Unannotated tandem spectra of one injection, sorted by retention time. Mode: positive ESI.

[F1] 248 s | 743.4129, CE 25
119.0859	100
266.2650	12
303.1819	14
332.2375	12

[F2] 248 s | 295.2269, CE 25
86.8843	43
135.9826	38
164.9202	100
167.1438	41
255.9485	37
266.8933	99
277.2154	61

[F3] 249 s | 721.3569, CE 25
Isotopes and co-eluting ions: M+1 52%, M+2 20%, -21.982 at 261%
117.0915	3
274.0254	3
488.2219	3
638.6087	3
721.3563	100

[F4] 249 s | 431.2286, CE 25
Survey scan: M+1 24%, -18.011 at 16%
83.0146	51
158.9646	100
174.1508	52
226.9518	70
303.1797	84
355.1723	69
396.8092	60
407.3288	58

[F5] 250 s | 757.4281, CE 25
88.8675	26
97.4802	100
140.1202	22
459.3739	27

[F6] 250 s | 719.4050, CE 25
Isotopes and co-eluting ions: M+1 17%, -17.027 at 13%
119.0860	100
120.0891	28
464.6643	11

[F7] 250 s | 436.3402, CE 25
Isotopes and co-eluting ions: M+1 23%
95.2768	54
97.4823	100
120.4333	56
133.7001	52
139.8233	54
191.6146	59
250.1536	57
269.2489	58
321.5526	69

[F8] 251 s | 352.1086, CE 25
102.1283	100
213.1866	6
270.0735	7

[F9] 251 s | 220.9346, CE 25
90.9774	100
97.4850	6
114.9599	5
137.6920	5
160.7775	5
191.2487	6

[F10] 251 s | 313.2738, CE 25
76.7713	57
81.0706	69
129.7209	67
221.3361	63
313.2716	100

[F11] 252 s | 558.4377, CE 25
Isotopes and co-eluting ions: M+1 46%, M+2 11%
162.9834	4
256.2635	56
367.3005	4
554.2502	4
558.4377	100

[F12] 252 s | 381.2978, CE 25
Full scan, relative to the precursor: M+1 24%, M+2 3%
126.9570	12
136.9322	11
351.8438	14
381.2993	100

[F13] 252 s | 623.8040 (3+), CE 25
87.0446	36
88.0227	20
97.4792	67
97.4860	42
101.0968	20
108.0862	29
115.0760	43
117.0917	100
175.1328	60
233.1753	45
272.9523	20
401.0537	20
870.6119	28
877.7588	26
991.7902	25
1005.8777	26
1010.4026	23
1551.5708	26

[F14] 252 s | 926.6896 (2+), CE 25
87.0448	35
97.4799	16
97.4856	14
99.0812	33
101.0969	17
108.0864	24
115.0756	52
117.0913	100
157.1233	22
159.1381	9
175.1330	63
233.1744	32
291.2177	9
313.9680	8
424.6258	7
953.3385	9
996.9955	9
1713.9727	12

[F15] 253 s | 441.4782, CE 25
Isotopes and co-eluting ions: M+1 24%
212.2375	45
230.2482	33
256.2637	100
441.4767	52

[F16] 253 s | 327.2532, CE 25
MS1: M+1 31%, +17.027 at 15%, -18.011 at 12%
81.0706	43
83.0861	47
86.9639	42
109.1014	42
111.0989	49
127.1119	81
261.0793	35
323.3950	34
327.2511	100

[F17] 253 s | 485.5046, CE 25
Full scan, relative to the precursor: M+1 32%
228.2325	4
256.2636	100
284.2952	3
485.5051	16

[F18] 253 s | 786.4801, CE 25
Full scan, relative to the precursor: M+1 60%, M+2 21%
88.1128	100
119.0858	4
184.0729	2
434.7625	1
671.9302	1
777.9973	1

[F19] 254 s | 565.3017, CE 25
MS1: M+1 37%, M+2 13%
111.0444	79
129.0552	86
133.0660	40
171.0138	37
237.0972	65
253.1263	50
271.1364	42
303.1814	100

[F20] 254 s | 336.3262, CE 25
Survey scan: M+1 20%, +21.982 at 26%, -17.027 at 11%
81.0705	72
81.9008	69
153.9495	53
267.9891	50
298.2843	47
319.2978	59
336.3248	100

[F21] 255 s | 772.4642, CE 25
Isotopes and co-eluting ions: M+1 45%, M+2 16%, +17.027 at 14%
119.0860	100
135.8186	22
217.9553	23
715.2854	27

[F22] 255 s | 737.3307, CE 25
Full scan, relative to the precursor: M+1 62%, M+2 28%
79.9581	3
119.8520	4
138.1587	4
310.7285	4
737.3307	100

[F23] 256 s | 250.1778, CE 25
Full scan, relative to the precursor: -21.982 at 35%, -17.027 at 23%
164.0064	7
164.9309	10
190.9769	7
232.1339	7
241.9870	12
250.1788	100

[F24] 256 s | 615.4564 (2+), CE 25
89.0603	100
97.4742	32
97.4804	83
97.4862	43
110.2515	34
117.0907	47
133.0858	49
401.5143	42
731.6896	42
958.6261	46
1089.7025	41
1135.8881	39

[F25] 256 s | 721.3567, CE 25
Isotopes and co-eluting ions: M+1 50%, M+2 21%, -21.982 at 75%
83.0865	1
99.0811	1
117.0918	1
173.8576	1
233.2560	1
721.3569	100

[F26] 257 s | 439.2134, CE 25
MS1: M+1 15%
86.8306	10
88.1127	52
88.1836	10
94.2300	11
97.4828	15
102.1285	100
132.3299	11
139.2773	10
181.7065	12
240.1267	11

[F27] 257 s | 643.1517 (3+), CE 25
83.9030	42
97.4811	78
103.2010	40
108.0866	81
115.0761	51
117.0913	100
138.0464	40
152.7665	42
175.1327	54
260.0830	48
271.0604	45
1629.6187	59
1751.0863	57

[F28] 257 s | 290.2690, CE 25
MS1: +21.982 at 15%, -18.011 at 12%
90.9771	9
242.2472	10
290.2686	100

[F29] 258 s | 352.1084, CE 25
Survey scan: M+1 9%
97.4808	34
102.1284	100
120.3534	8
140.3911	7

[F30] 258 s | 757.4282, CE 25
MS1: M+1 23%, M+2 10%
93.9398	97
108.1054	95
140.8578	92
383.7781	100
624.1502	96

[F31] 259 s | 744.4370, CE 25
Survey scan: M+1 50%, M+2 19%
76.9888	6
92.9123	6
119.0858	100
150.9434	6
157.0485	6
246.9984	6

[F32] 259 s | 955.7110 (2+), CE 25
87.0448	33
99.0808	23
101.0962	14
108.0862	18
115.0757	69
117.0916	100
137.1070	23
157.1221	20
175.1330	45
211.9357	15
233.1757	17
587.6478	15
767.1456	13
1098.1165	17
1447.1394	16
1723.5447	18
1872.5194	18
1890.8262	18

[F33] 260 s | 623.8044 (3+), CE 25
91.4557	25
97.4783	48
97.4848	92
108.0863	36
117.0914	100
132.9179	24
157.1221	36
174.6684	24
175.1334	79
214.3658	26
230.8557	26
233.1749	41
240.2050	22
301.2381	25
317.8291	26

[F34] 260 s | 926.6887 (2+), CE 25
87.0446	31
96.8066	9
97.4838	29
99.0811	21
101.0966	12
108.0862	24
115.0754	43
117.0915	100
157.1230	20
166.1288	10
175.1333	69
233.1750	33
545.6501	10
949.0127	11
1038.1160	11
1177.7842	10
1377.6720	12
1564.6802	12

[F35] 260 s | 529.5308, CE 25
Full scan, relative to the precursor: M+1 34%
181.2180	10
184.0731	30
256.2638	89
284.2945	100

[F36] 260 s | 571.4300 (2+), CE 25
89.0604	100
97.4836	100
112.5601	39
127.1847	40
133.0863	87
136.3745	37
177.1113	67
192.8590	41

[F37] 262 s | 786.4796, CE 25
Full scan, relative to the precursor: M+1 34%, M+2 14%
88.1126	100
97.4810	28
160.5884	13
275.8895	15

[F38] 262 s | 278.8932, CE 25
80.9486	100
81.0709	17
144.9036	11
149.0239	59
168.9745	12

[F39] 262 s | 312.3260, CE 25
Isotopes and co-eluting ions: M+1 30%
103.1244	4
244.8698	5
256.0646	4
312.3261	100

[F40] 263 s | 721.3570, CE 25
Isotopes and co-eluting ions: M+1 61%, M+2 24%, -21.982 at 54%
101.0962	6
115.0761	6
117.0914	8
229.1943	6
231.0491	6
270.1530	5
406.9808	6
457.5602	6
721.3569	100

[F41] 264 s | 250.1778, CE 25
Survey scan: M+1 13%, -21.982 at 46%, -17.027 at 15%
85.9252	6
164.9308	8
195.8230	6
241.9870	11
250.1778	100

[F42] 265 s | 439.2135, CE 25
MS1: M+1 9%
88.1128	35
102.1283	100
208.8949	6
366.0302	6

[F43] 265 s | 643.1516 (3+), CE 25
87.0450	27
97.4834	26
101.0971	25
108.0863	26
115.0758	39
115.8219	22
117.0913	100
118.4377	20
175.1330	85
233.1751	48
317.6587	24
796.8574	26
879.7385	26

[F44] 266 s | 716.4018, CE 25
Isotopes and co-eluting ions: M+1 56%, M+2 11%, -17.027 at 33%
119.0857	100
215.7962	21
241.9921	26
621.2308	25

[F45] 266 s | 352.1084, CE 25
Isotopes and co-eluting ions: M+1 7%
102.1283	100
122.0553	6
141.0674	6
165.9598	7
223.8035	7

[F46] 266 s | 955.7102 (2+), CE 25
87.0447	29
97.0658	12
97.4827	19
99.0809	34
101.0967	20
108.0862	37
115.0757	38
117.0915	100
157.1223	22
175.1327	66
233.1754	36
349.2607	14
398.8429	12
782.8112	13
1122.7944	13
1427.1412	16
1439.8070	13
1863.4053	13

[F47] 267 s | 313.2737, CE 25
244.8697	61
313.2723	100

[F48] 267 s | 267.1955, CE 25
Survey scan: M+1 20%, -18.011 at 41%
95.0860	65
125.0971	43
202.0627	40
249.0534	36
267.1947	100

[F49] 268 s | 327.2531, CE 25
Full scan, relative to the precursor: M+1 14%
81.0708	32
89.0604	59
97.1023	37
127.1119	65
133.0863	35
186.8738	34
327.2518	100

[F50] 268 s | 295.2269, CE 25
93.0704	53
107.0860	44
164.9211	100
266.8928	56
277.2168	64
295.2311	67

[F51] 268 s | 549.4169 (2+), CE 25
89.0602	58
90.2507	35
97.4834	100
98.3324	32
175.3615	35
181.0678	31
630.3195	34
641.9479	37
730.1674	44
833.5358	39

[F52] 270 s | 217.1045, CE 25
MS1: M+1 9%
80.9487	38
90.9772	14
135.1559	8
188.9337	7
201.2138	7
217.1050	100

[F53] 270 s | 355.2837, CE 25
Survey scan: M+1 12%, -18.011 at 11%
95.0863	31
264.8781	29
319.3887	29
355.2828	100

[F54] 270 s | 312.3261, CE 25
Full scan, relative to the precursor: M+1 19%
139.0208	10
284.6996	9
312.3260	100

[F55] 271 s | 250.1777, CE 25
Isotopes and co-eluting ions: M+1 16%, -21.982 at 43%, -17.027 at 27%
164.9305	9
223.9766	9
232.1712	10
241.9883	13
250.1784	100

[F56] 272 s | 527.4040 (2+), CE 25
89.0606	100
97.4853	57
133.0858	91
341.8971	58
767.3694	62
880.7294	61
926.7295	63

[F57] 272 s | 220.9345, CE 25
90.9774	100
108.0592	11
164.0554	10
203.1795	21

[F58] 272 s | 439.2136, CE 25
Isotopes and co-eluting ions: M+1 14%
88.1128	37
102.1283	100
308.3098	7
396.9802	6

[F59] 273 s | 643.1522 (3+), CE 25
87.0447	45
97.4830	17
99.0811	22
101.0969	23
108.0863	27
115.0759	42
117.0914	100
137.1071	21
157.1228	29
175.1332	61
195.1483	13
233.1749	43
264.2601	12
375.9283	12
648.7892	13
1445.8995	12
1450.6532	13
1654.9431	14

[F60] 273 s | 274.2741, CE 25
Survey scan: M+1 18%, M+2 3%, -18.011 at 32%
256.2618	2
274.2741	100

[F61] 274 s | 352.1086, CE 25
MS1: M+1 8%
102.1283	100
126.0564	5
252.8302	6
332.9956	6

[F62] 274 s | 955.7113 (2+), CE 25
87.0447	32
88.8004	11
97.4822	16
99.0810	28
101.0966	15
108.0864	20
115.0757	42
117.0915	100
157.1225	30
173.1160	11
175.1332	66
233.1749	34
561.0115	11
576.6813	13
601.1508	10
1391.6512	13
1403.9271	10
1890.3121	13

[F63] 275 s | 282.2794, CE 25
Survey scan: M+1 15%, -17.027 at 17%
82.1920	21
127.8859	23
282.2788	100

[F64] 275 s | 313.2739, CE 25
95.0861	80
109.1018	77
200.8295	70
244.8702	100
271.2259	100
313.2720	93

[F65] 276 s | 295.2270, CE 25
76.9054	52
85.0652	39
90.9775	44
164.9204	61
228.8792	41
266.8940	93
277.2149	55
295.2262	100

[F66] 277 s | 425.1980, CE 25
88.1128	100
90.9772	43
102.1284	58
156.2061	33
220.9346	65
368.4405	37
386.7387	41

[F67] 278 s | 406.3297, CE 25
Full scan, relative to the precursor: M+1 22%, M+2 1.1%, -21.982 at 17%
141.1121	9
149.8937	11
249.0012	8
360.3237	88
406.3286	100

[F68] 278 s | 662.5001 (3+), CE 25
86.3005	49
97.4790	53
97.4845	79
99.0808	53
108.0860	71
115.0755	75
117.0914	100
143.2757	48
169.1196	58
175.1331	93
191.8510	46
263.9527	48
352.2947	52
424.4793	55
492.0114	53
551.3259	72
607.3874	61
889.2994	64

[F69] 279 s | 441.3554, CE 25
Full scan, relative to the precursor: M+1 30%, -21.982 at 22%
83.0666	3
333.2056	3
340.9706	4
409.7425	3
415.2003	3
441.3557	100

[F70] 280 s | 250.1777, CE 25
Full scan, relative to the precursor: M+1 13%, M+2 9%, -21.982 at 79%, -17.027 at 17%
142.8774	8
164.9301	11
241.9886	11
250.1785	100

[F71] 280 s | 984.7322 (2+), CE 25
87.0446	38
93.9976	19
97.4822	22
99.9486	25
115.0758	59
117.0913	100
128.3273	20
153.1812	21
157.1216	18
175.1330	62
188.7888	18
233.1752	24
267.7712	24
334.9121	20
342.7731	20
548.6847	23
1400.2875	25
1619.9703	27

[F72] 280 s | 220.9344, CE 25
90.9773	100
115.9444	10

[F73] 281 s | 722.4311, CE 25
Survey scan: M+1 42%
102.1283	100

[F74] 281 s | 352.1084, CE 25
96.9556	9
102.1283	100
283.0986	7

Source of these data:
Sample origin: Homo sapiens
Instrument: Thermo Q Exactive Orbitrap
This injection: blank injection
Run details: medium: DMEM with 10% fetal bovine serum; method: positive ion mode; strain: RCC4; material: renal cancer cells; genotype: control shRNA (shNC); extract: methanol-chloroform lipid extraction
Dataset: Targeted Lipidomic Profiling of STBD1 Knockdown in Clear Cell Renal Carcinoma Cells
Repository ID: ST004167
